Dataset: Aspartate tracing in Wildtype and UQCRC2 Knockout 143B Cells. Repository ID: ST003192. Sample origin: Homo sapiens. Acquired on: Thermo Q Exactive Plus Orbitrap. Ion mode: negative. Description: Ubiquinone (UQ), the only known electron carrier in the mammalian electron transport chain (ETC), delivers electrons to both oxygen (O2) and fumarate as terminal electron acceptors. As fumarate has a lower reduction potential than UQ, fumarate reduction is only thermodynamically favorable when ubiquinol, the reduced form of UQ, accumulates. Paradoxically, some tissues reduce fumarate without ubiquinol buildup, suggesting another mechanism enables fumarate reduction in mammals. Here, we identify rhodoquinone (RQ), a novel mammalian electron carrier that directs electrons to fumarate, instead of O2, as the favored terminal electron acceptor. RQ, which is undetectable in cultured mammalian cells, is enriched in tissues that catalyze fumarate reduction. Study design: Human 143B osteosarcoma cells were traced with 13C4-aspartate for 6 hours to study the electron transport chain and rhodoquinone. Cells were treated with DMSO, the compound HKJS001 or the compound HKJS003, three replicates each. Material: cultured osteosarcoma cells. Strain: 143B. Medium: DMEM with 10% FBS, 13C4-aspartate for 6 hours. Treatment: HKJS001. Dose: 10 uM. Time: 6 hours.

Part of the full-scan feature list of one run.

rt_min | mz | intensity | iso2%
10.95 | 141.018 | 2.6e4 | -
10.95 | 134.016 | 2.4e4 | -
10.95 | 243.062 | 2.9e4 | -
10.97 | 125.899 | 9.4e4 | -
10.97 | 168.980 | 4.3e4 | -
10.97 | 144.073 | 3.2e4 | -
10.97 | 120.044 | 2.8e4 | -
10.97 | 78.965 | 2.7e4 | -
10.97 | 186.157 | 2.4e4 | -
11.00 | 251.070 | 7.8e4 | -
11.00 | 157.115 | 6.5e4 | -
11.00 | 265.086 | 3.1e4 | -
11.02 | 88.986 | 1.4e5 | -
11.02 | 259.012 | 3.5e4 | -
11.02 | 126.055 | 3.4e4 | -
11.02 | 158.943 | 3.1e4 | -
11.02 | 151.075 | 2.7e4 | -
11.02 | 122.043 | 2.5e4 | -
11.02 | 504.944 | 2.4e4 | -
11.03 | 233.059 | 5.5e4 | -
11.03 | 346.982 | 3.1e4 | -
11.03 | 350.860 | 2.3e4 | -
11.05 | 74.023 | 1.3e5 | -
11.05 | 113.034 | 9.0e4 | -
11.05 | 158.081 | 3.8e4 | -
11.05 | 215.128 | 3.6e4 | -
11.05 | 237.133 | 2.8e4 | -
11.05 | 156.138 | 2.5e4 | -
11.05 | 504.929 | 8.1e4 | -
11.05 | 262.076 | 3.9e4 | -
11.05 | 269.039 | 3.1e4 | -
11.07 | 275.017 | 1.9e5 | -
11.07 | 196.902 | 5.7e4 | -
11.07 | 140.070 | 4.6e4 | -
11.07 | 275.872 | 3.8e4 | -
11.07 | 108.020 | 3.2e4 | -
11.07 | 165.054 | 3.1e4 | -
11.07 | 158.924 | 2.9e4 | -
11.07 | 310.854 | 2.3e4 | -
11.09 | 132.055 | 2.0e5 | -
11.09 | 121.051 | 9.1e4 | -
11.09 | 130.040 | 8.0e4 | -
11.09 | 120.055 | 7.8e4 | -
11.09 | 136.050 | 7.1e4 | -
11.09 | 118.040 | 6.6e4 | -
11.09 | 105.044 | 6.2e4 | -
11.09 | 95.024 | 5.0e4 | -
11.09 | 81.044 | 3.9e4 | -
11.09 | 345.024 | 3.2e4 | -
11.09 | 312.855 | 3.1e4 | -
11.09 | 505.931 | 2.7e4 | -
11.09 | 183.065 | 2.4e4 | -
11.09 | 172.097 | 2.3e4 | -
11.10 | 485.971 | 6.3e4 | -
11.10 | 442.017 | 5.6e4 | -
11.12 | 101.023 | 1.9e5 | -
11.12 | 83.024 | 1.1e5 | -
11.12 | 148.050 | 8.6e4 | -
11.12 | 91.029 | 7.4e4 | -
11.12 | 157.115 | 5.5e4 | -
11.12 | 163.061 | 5.3e4 | -
11.12 | 116.933 | 4.7e4 | -
11.12 | 137.034 | 3.7e4 | -
11.12 | 82.040 | 2.9e4 | -
11.12 | 99.018 | 2.7e4 | -
11.12 | 602.905 | 2.7e4 | -
11.14 | 125.899 | 1.0e5 | -
11.14 | 236.893 | 2.6e4 | -
11.14 | 438.913 | 2.5e4 | -
11.14 | 122.043 | 2.5e4 | -
11.17 | 478.922 | 3.6e4 | -
11.17 | 168.989 | 3.5e4 | -
11.17 | 290.967 | 2.9e4 | -
11.17 | 556.910 | 2.8e4 | -
11.17 | 150.055 | 2.8e4 | -
11.19 | 85.028 | 2.5e5 | -
11.19 | 101.023 | 2.2e5 | -
11.19 | 458.948 | 5.1e4 | -
11.19 | 108.020 | 3.2e4 | -
11.19 | 252.914 | 2.9e4 | -
11.19 | 111.080 | 2.5e4 | -
11.19 | 296.819 | 2.3e4 | -
11.20 | 360.970 | 1.5e5 | -
11.20 | 436.955 | 3.0e4 | -
11.22 | 194.926 | 1.7e5 | -
11.22 | 174.936 | 1.6e5 | -
11.22 | 133.086 | 2.8e4 | -
11.22 | 398.955 | 5.4e4 | -
11.24 | 157.115 | 6.6e4 | -
11.24 | 191.009 | 4.5e4 | -
11.24 | 376.944 | 3.1e4 | -
11.24 | 404.043 | 8.0e4 | -
11.26 | 196.884 | 1.2e5 | -
11.26 | 98.954 | 1.1e5 | -
11.26 | 194.936 | 9.9e4 | -
11.26 | 216.918 | 5.6e4 | -
11.26 | 147.029 | 5.0e4 | -
11.26 | 158.081 | 4.6e4 | -
11.26 | 216.909 | 4.1e4 | -
11.26 | 153.054 | 3.9e4 | -
11.26 | 136.939 | 3.6e4 | -
11.26 | 254.903 | 3.4e4 | -
11.26 | 308.048 | 3.3e4 | -
11.26 | 195.138 | 3.1e4 | -
11.26 | 353.898 | 3.1e4 | -
11.26 | 165.054 | 2.9e4 | -
11.26 | 79.956 | 2.9e4 | -
11.29 | 138.969 | 5.7e4 | -
11.29 | 458.935 | 5.5e4 | -
11.29 | 164.115 | 3.5e4 | -
11.29 | 133.064 | 3.1e4 | -
11.29 | 108.020 | 2.5e4 | -
11.31 | 193.025 | 1.4e5 | -
11.31 | 177.021 | 8.9e4 | -
11.31 | 133.031 | 5.9e4 | -
11.31 | 191.027 | 4.3e4 | -
11.31 | 290.945 | 3.3e4 | -
11.31 | 230.963 | 2.9e4 | -
11.31 | 187.106 | 2.5e4 | -
11.31 | 360.958 | 2.4e4 | -
11.31 | 112.998 | 2.4e4 | -
11.34 | 117.927 | 1.9e5 | -
11.34 | 118.941 | 7.5e4 | -
11.34 | 200.173 | 4.5e4 | -
11.34 | 152.070 | 2.6e4 | -
11.34 | 293.997 | 2.6e4 | -
11.34 | 156.138 | 2.4e4 | -
11.36 | 184.954 | 1.0e5 | -
11.36 | 125.899 | 9.2e4 | -
11.36 | 112.011 | 7.1e4 | -
11.36 | 604.069 | 5.1e4 | -
11.36 | 368.999 | 4.2e4 | -
11.36 | 144.073 | 3.3e4 | -
11.39 | 481.977 | 1.4e5 | -
11.39 | 115.021 | 6.3e4 | -
11.39 | 108.020 | 3.7e4 | -
11.39 | 105.018 | 3.3e4 | -
11.39 | 273.942 | 3.1e4 | -
11.39 | 184.097 | 2.9e4 | -
11.39 | 127.050 | 2.7e4 | -
11.39 | 251.469 | 2.3e4 | -
11.41 | 101.023 | 2.1e5 | -
11.41 | 157.013 | 9.3e4 | -
11.41 | 191.010 | 4.2e4 | -
11.41 | 137.939 | 2.7e4 | -
11.46 | 175.024 | 2.1e5 | -
11.46 | 105.934 | 9.4e4 | -
11.46 | 372.970 | 5.5e4 | -
11.46 | 294.993 | 8.9e4 | -
11.48 | 91.021 | 2.6e5 | -
11.48 | 123.901 | 2.5e5 | -
11.48 | 87.007 | 1.6e5 | -
11.48 | 125.898 | 9.7e4 | -
11.48 | 191.011 | 3.5e4 | -
11.48 | 126.055 | 3.1e4 | -
11.48 | 119.034 | 2.8e4 | -
11.51 | 107.035 | 1.8e5 | -
11.51 | 193.025 | 1.2e5 | -
11.51 | 83.024 | 1.1e5 | -
11.51 | 194.029 | 9.6e4 | -
11.51 | 148.050 | 7.9e4 | -
11.51 | 95.024 | 6.1e4 | -
11.51 | 157.115 | 6.0e4 | -
11.51 | 92.024 | 5.6e4 | -
11.51 | 105.044 | 5.4e4 | -
11.51 | 137.034 | 3.8e4 | -
11.51 | 158.943 | 3.3e4 | -
11.51 | 187.061 | 2.6e4 | -
11.51 | 149.008 | 2.5e4 | -
11.53 | 157.129 | 6.3e4 | -
11.53 | 126.091 | 2.9e4 | -
11.53 | 206.046 | 2.6e4 | -
11.56 | 157.117 | 6.2e4 | -
11.56 | 167.106 | 5.3e4 | -
11.56 | 213.112 | 5.1e4 | -
11.56 | 304.078 | 4.9e4 | -
11.56 | 131.081 | 3.4e4 | -
11.58 | 214.968 | 3.2e4 | -
11.60 | 108.020 | 4.2e4 | -
11.63 | 145.050 | 1.5e5 | -
11.63 | 83.024 | 1.3e5 | -
11.63 | 125.899 | 8.0e4 | -
11.63 | 136.050 | 5.9e4 | -
11.63 | 82.040 | 4.0e4 | -
11.63 | 191.028 | 3.7e4 | -
11.63 | 194.939 | 3.2e4 | -
11.63 | 179.055 | 3.1e4 | -
11.63 | 127.050 | 2.6e4 | -
11.63 | 186.084 | 2.5e4 | -
11.63 | 105.054 | 2.4e4 | -
11.65 | 116.070 | 2.5e5 | -
11.65 | 193.022 | 3.4e4 | -
11.65 | 144.065 | 3.2e4 | -
11.65 | 108.020 | 2.7e4 | -
11.65 | 113.034 | 2.7e4 | -
11.65 | 120.044 | 2.6e4 | -
11.65 | 163.075 | 2.3e4 | -
11.68 | 99.924 | 1.4e5 | -
11.68 | 170.899 | 3.1e4 | -
11.68 | 237.134 | 2.8e4 | -
